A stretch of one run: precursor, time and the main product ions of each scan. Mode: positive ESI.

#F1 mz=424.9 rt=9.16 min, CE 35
mz | 159.0 | 331.0 | 407.0
Rel. Int. | 1000 | 104 | 55

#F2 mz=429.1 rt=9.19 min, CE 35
mz | 319.0 | 341.0 | 358.0 | 358.7
Rel. Int. | 50 | 1000 | 44 | 64

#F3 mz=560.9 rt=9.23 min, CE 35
mz | 159.0 | 221.0 | 393.8 | 402.2 | 405.1 | 417.1 | 423.6 | 424.4 | 425.0 | 435.2 | 446.0 | 447.1 | 448.4 | 449.1 | 466.4 | 467.1 | 473.0 | 483.3 | 513.2 | 515.4 | 518.8 | 524.4 | 542.9 | 543.9
Rel. Int. | 546 | 167 | 151 | 86 | 82 | 145 | 55 | 179 | 1000 | 85 | 321 | 418 | 63 | 109 | 234 | 739 | 40 | 63 | 87 | 349 | 156 | 92 | 562 | 170

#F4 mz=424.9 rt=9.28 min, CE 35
mz | 158.9 | 331.0 | 407.1
Rel. Int. | 1000 | 106 | 68

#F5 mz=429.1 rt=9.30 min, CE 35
mz | 319.0 | 341.1 | 358.6
Rel. Int. | 47 | 1000 | 114

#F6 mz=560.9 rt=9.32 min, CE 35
mz | 159.0 | 314.9 | 335.3 | 382.8 | 425.0 | 425.9 | 441.1 | 443.3 | 445.7 | 447.0 | 461.1 | 466.6 | 467.3 | 482.9 | 513.1 | 514.2 | 515.5 | 519.8 | 525.3 | 528.8 | 541.3 | 542.7 | 543.7
Rel. Int. | 202 | 47 | 50 | 47 | 1000 | 99 | 114 | 57 | 133 | 145 | 89 | 713 | 305 | 54 | 72 | 58 | 75 | 125 | 47 | 91 | 115 | 419 | 230

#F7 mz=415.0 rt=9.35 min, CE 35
mz | 327.1 | 345.0
Rel. Int. | 1000 | 73

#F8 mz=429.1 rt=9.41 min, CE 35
mz | 319.1 | 341.1 | 358.1 | 358.9
Rel. Int. | 56 | 1000 | 45 | 59

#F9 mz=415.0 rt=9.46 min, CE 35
mz | 327.0 | 344.8 | 399.1
Rel. Int. | 1000 | 109 | 42

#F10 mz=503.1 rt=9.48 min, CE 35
mz | 221.0 | 281.1 | 298.5 | 341.0 | 415.1
Rel. Int. | 79 | 1000 | 65 | 136 | 281

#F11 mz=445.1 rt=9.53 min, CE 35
mz | 341.1 | 358.4 | 429.1
Rel. Int. | 222 | 44 | 1000

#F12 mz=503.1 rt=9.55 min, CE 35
mz | 221.0 | 281.0 | 298.6 | 341.1 | 415.1
Rel. Int. | 63 | 1000 | 75 | 95 | 244

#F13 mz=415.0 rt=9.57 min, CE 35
mz | 327.1 | 344.8 | 399.0
Rel. Int. | 1000 | 105 | 54

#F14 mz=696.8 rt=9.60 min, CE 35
mz | 560.8
Rel. Int. | 1000

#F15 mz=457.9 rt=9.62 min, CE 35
mz | 159.0 | 191.2 | 275.4 | 300.3 | 321.1 | 322.4 | 343.4 | 344.1 | 346.2 | 361.2 | 363.0 | 363.8 | 365.0 | 399.1 | 414.3 | 427.3 | 437.3 | 439.1 | 440.0 | 441.0 | 457.9
Rel. Int. | 1000 | 157 | 41 | 162 | 191 | 60 | 136 | 85 | 69 | 43 | 79 | 287 | 41 | 85 | 177 | 113 | 72 | 171 | 390 | 535 | 113

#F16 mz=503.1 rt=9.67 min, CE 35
mz | 221.2 | 265.2 | 281.1 | 298.7 | 341.1 | 415.1 | 484.8
Rel. Int. | 93 | 71 | 1000 | 103 | 139 | 317 | 50

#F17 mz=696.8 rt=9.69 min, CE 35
mz | 560.3 | 561.0 | 582.9 | 678.7
Rel. Int. | 138 | 1000 | 75 | 51

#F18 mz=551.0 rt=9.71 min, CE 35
mz | 305.8 | 322.6 | 340.1 | 385.9 | 393.2 | 401.2 | 402.9 | 406.1 | 415.3 | 417.1 | 435.9 | 437.1 | 448.1 | 454.0 | 456.4 | 457.5 | 461.1 | 462.1 | 463.4 | 489.1 | 491.8 | 505.6 | 508.9 | 532.0 | 532.9 | 533.8 | 534.4 | 535.2
Rel. Int. | 154 | 401 | 72 | 62 | 64 | 69 | 70 | 201 | 270 | 102 | 292 | 180 | 144 | 119 | 158 | 149 | 65 | 1000 | 264 | 181 | 67 | 89 | 70 | 335 | 724 | 166 | 110 | 190

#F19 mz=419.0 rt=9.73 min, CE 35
mz | 305.0 | 324.9 | 327.9 | 329.1 | 330.0 | 331.1 | 342.5 | 401.0 | 402.2 | 403.1
Rel. Int. | 103 | 473 | 93 | 222 | 286 | 103 | 60 | 1000 | 101 | 241

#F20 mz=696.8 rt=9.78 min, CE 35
mz | 560.9 | 583.0 | 678.7
Rel. Int. | 1000 | 55 | 57

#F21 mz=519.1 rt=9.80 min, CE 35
mz | 253.2 | 281.2 | 298.9 | 404.7 | 414.7 | 422.5 | 425.0 | 457.3 | 499.3 | 500.9 | 503.0 | 518.8
Rel. Int. | 55 | 1000 | 66 | 85 | 44 | 59 | 71 | 42 | 51 | 158 | 561 | 93

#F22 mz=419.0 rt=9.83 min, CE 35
mz | 305.0 | 325.0 | 328.2 | 329.1 | 330.0 | 331.0 | 342.9 | 386.7 | 401.0 | 401.7 | 403.1
Rel. Int. | 135 | 565 | 205 | 264 | 329 | 189 | 63 | 54 | 1000 | 108 | 445

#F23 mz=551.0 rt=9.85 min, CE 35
mz | 235.9 | 289.1 | 292.9 | 311.0 | 343.0 | 359.3 | 414.5 | 419.8 | 434.4 | 436.1 | 437.0 | 439.4 | 456.8 | 460.4 | 461.1 | 462.3 | 463.1 | 470.1 | 473.1 | 491.2 | 506.4 | 508.1 | 509.9 | 515.2 | 519.9 | 532.7 | 534.2
Rel. Int. | 104 | 61 | 108 | 62 | 50 | 84 | 343 | 42 | 54 | 240 | 483 | 221 | 533 | 168 | 266 | 732 | 1000 | 76 | 66 | 103 | 78 | 87 | 41 | 81 | 107 | 587 | 197

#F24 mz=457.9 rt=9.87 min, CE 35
mz | 158.9 | 185.5 | 190.8 | 191.4 | 302.9 | 321.0 | 321.9 | 344.0 | 346.2 | 361.7 | 363.1 | 363.9 | 370.1 | 381.9 | 385.9 | 397.2 | 398.1 | 401.4 | 411.9 | 414.3 | 430.3 | 439.0 | 439.9 | 441.0
Rel. Int. | 1000 | 48 | 41 | 43 | 67 | 247 | 59 | 345 | 57 | 100 | 42 | 174 | 51 | 136 | 41 | 173 | 181 | 46 | 120 | 47 | 72 | 269 | 471 | 676

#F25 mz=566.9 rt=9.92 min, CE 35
mz | 430.8 | 452.8 | 477.1 | 478.1 | 548.4 | 549.1 | 550.0
Rel. Int. | 1000 | 182 | 44 | 62 | 52 | 76 | 73

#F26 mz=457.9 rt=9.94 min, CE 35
mz | 159.0 | 172.9 | 191.0 | 283.5 | 295.2 | 320.7 | 342.9 | 344.0 | 345.1 | 355.1 | 357.0 | 362.1 | 363.9 | 375.5 | 391.1 | 396.2 | 409.9 | 421.6 | 434.4 | 438.5 | 439.5 | 440.3 | 441.1 | 443.1 | 457.8
Rel. Int. | 1000 | 61 | 47 | 52 | 48 | 69 | 606 | 361 | 77 | 56 | 60 | 56 | 324 | 41 | 58 | 78 | 66 | 84 | 56 | 108 | 523 | 229 | 352 | 265 | 97

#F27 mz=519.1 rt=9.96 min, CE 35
mz | 221.2 | 253.1 | 281.1 | 298.9 | 383.1 | 404.9 | 425.2 | 478.2 | 500.7 | 501.7 | 502.9 | 503.5 | 518.9
Rel. Int. | 100 | 51 | 1000 | 91 | 97 | 105 | 82 | 132 | 274 | 79 | 365 | 45 | 99

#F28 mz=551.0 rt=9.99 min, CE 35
mz | 306.1 | 321.2 | 322.3 | 380.7 | 401.1 | 407.5 | 414.0 | 415.3 | 418.8 | 425.3 | 436.0 | 437.0 | 438.0 | 456.7 | 457.4 | 461.1 | 462.0 | 462.6 | 463.2 | 494.6 | 504.3 | 506.6 | 526.6 | 532.0 | 533.0 | 534.0 | 535.0 | 550.7
Rel. Int. | 292 | 74 | 74 | 166 | 138 | 66 | 163 | 669 | 70 | 142 | 107 | 1000 | 119 | 131 | 146 | 397 | 634 | 298 | 500 | 123 | 123 | 221 | 163 | 292 | 817 | 455 | 243 | 180

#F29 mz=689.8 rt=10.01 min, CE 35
mz | 305.3 | 418.9 | 425.1 | 460.1 | 463.4 | 501.4 | 507.2 | 533.2 | 545.4 | 553.9 | 572.8 | 576.1 | 577.2 | 587.5 | 596.9 | 602.1 | 628.8 | 644.1 | 662.2 | 671.1 | 672.2 | 673.1 | 690.1
Rel. Int. | 185 | 160 | 237 | 156 | 101 | 193 | 101 | 126 | 229 | 220 | 399 | 767 | 571 | 85 | 966 | 83 | 170 | 128 | 103 | 166 | 1000 | 79 | 167

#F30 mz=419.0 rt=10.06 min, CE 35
mz | 305.0 | 325.0 | 328.1 | 329.1 | 330.0 | 331.1 | 342.3 | 347.0 | 401.0 | 402.0 | 403.0 | 418.8
Rel. Int. | 48 | 530 | 104 | 193 | 411 | 161 | 93 | 47 | 1000 | 84 | 324 | 61

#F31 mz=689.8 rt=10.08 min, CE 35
mz | 375.3 | 402.1 | 407.1 | 460.7 | 509.3 | 510.6 | 513.9 | 529.7 | 537.6 | 550.0 | 554.4 | 572.3 | 576.1 | 577.1 | 594.8 | 595.9 | 596.8 | 612.5 | 615.9 | 630.7 | 637.0 | 649.5 | 668.8 | 672.3 | 673.3
Rel. Int. | 93 | 81 | 106 | 45 | 45 | 128 | 123 | 153 | 204 | 241 | 126 | 338 | 1000 | 186 | 118 | 108 | 788 | 121 | 94 | 93 | 352 | 50 | 228 | 314 | 85

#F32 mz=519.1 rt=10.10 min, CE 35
mz | 221.0 | 281.0 | 297.2 | 298.9 | 341.2 | 383.2 | 404.9 | 407.2 | 415.2 | 422.9 | 425.1 | 477.1 | 477.8 | 499.0 | 500.9 | 502.1 | 503.1
Rel. Int. | 41 | 1000 | 47 | 125 | 46 | 103 | 282 | 102 | 62 | 124 | 97 | 40 | 54 | 62 | 506 | 188 | 725

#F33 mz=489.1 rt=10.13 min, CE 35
mz | 374.9 | 401.1 | 470.9 | 471.9
Rel. Int. | 44 | 1000 | 53 | 46

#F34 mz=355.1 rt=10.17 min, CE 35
mz | 267.1 | 285.0 | 339.1
Rel. Int. | 1000 | 107 | 43

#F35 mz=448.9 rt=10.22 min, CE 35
mz | 159.0 | 223.1 | 267.1 | 281.0 | 297.2 | 303.2 | 310.7 | 313.0 | 319.2 | 334.1 | 335.0 | 343.3 | 344.1 | 350.1 | 352.1 | 354.1 | 355.1 | 416.9 | 430.4 | 431.1 | 432.2 | 433.2 | 448.8
Rel. Int. | 188 | 42 | 89 | 272 | 53 | 72 | 41 | 159 | 51 | 137 | 538 | 94 | 114 | 47 | 45 | 58 | 359 | 73 | 249 | 388 | 1000 | 409 | 52

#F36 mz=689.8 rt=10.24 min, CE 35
mz | 275.4 | 357.2 | 370.0 | 390.1 | 440.3 | 499.0 | 515.3 | 537.0 | 543.2 | 554.0 | 555.0 | 572.3 | 575.1 | 576.1 | 577.0 | 584.3 | 590.5 | 595.9 | 597.0 | 601.2 | 615.6 | 625.2 | 645.2 | 646.4 | 672.5 | 673.5
Rel. Int. | 101 | 69 | 96 | 177 | 229 | 122 | 216 | 133 | 65 | 203 | 411 | 127 | 111 | 1000 | 228 | 65 | 83 | 299 | 648 | 310 | 221 | 317 | 162 | 129 | 277 | 70

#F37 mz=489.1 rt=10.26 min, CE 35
mz | 401.1 | 471.0
Rel. Int. | 1000 | 84

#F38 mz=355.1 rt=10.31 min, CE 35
mz | 267.0 | 284.9 | 339.2
Rel. Int. | 1000 | 154 | 43

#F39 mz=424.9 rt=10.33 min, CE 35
mz | 158.9 | 331.1 | 407.0
Rel. Int. | 1000 | 54 | 72

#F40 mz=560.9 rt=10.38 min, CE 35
mz | 159.0 | 200.0 | 294.6 | 334.3 | 336.8 | 367.1 | 381.1 | 402.1 | 414.0 | 416.3 | 424.4 | 425.1 | 429.1 | 446.0 | 447.0 | 448.1 | 466.2 | 467.0 | 473.5 | 496.7 | 519.4 | 520.1 | 526.0 | 527.1 | 540.1 | 541.9 | 543.0 | 544.1
Rel. Int. | 642 | 59 | 57 | 154 | 95 | 204 | 68 | 75 | 322 | 54 | 145 | 523 | 157 | 921 | 274 | 60 | 362 | 948 | 152 | 147 | 211 | 123 | 199 | 142 | 81 | 965 | 1000 | 206

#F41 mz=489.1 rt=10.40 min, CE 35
mz | 400.5 | 401.2 | 417.8 | 470.7
Rel. Int. | 68 | 1000 | 41 | 63

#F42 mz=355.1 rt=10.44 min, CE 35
mz | 267.0 | 285.0
Rel. Int. | 1000 | 164

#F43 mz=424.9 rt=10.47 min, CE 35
mz | 158.9 | 331.0 | 407.0
Rel. Int. | 1000 | 83 | 59

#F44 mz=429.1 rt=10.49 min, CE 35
mz | 318.9 | 341.1 | 357.8 | 358.7
Rel. Int. | 60 | 1000 | 47 | 91

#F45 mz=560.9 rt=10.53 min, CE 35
mz | 158.9 | 352.9 | 403.2 | 420.8 | 425.0 | 442.0 | 446.1 | 446.9 | 467.0 | 481.6 | 520.0 | 531.1 | 540.2 | 542.3 | 542.9 | 544.0 | 560.6
Rel. Int. | 283 | 68 | 48 | 53 | 566 | 71 | 214 | 361 | 1000 | 102 | 68 | 64 | 147 | 418 | 835 | 71 | 131

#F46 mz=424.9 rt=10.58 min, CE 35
mz | 158.9 | 330.9 | 406.1 | 407.0
Rel. Int. | 1000 | 98 | 57 | 61

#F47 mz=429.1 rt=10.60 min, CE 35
mz | 318.9 | 341.0 | 358.1 | 358.9
Rel. Int. | 51 | 1000 | 54 | 77

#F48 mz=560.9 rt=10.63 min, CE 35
mz | 159.0 | 351.1 | 362.2 | 403.1 | 424.8 | 442.8 | 446.0 | 447.1 | 451.0 | 464.3 | 466.9 | 504.0 | 507.1 | 519.0 | 521.4 | 542.1 | 542.9 | 544.0
Rel. Int. | 104 | 57 | 44 | 108 | 1000 | 51 | 100 | 212 | 60 | 162 | 300 | 158 | 75 | 43 | 178 | 271 | 543 | 161

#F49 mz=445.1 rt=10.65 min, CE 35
mz | 341.1 | 429.1
Rel. Int. | 173 | 1000

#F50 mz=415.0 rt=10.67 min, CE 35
mz | 327.1 | 344.8
Rel. Int. | 1000 | 106

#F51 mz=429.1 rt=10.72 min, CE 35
mz | 319.0 | 341.1 | 358.6
Rel. Int. | 57 | 1000 | 94

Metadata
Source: Homo sapiens
Acquired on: Thermo LTQ XL
Material: sweat
Method: gel loaded with 2ug_Protein
Treatment: exercise on treadmill
Fraction: gel slice S
Run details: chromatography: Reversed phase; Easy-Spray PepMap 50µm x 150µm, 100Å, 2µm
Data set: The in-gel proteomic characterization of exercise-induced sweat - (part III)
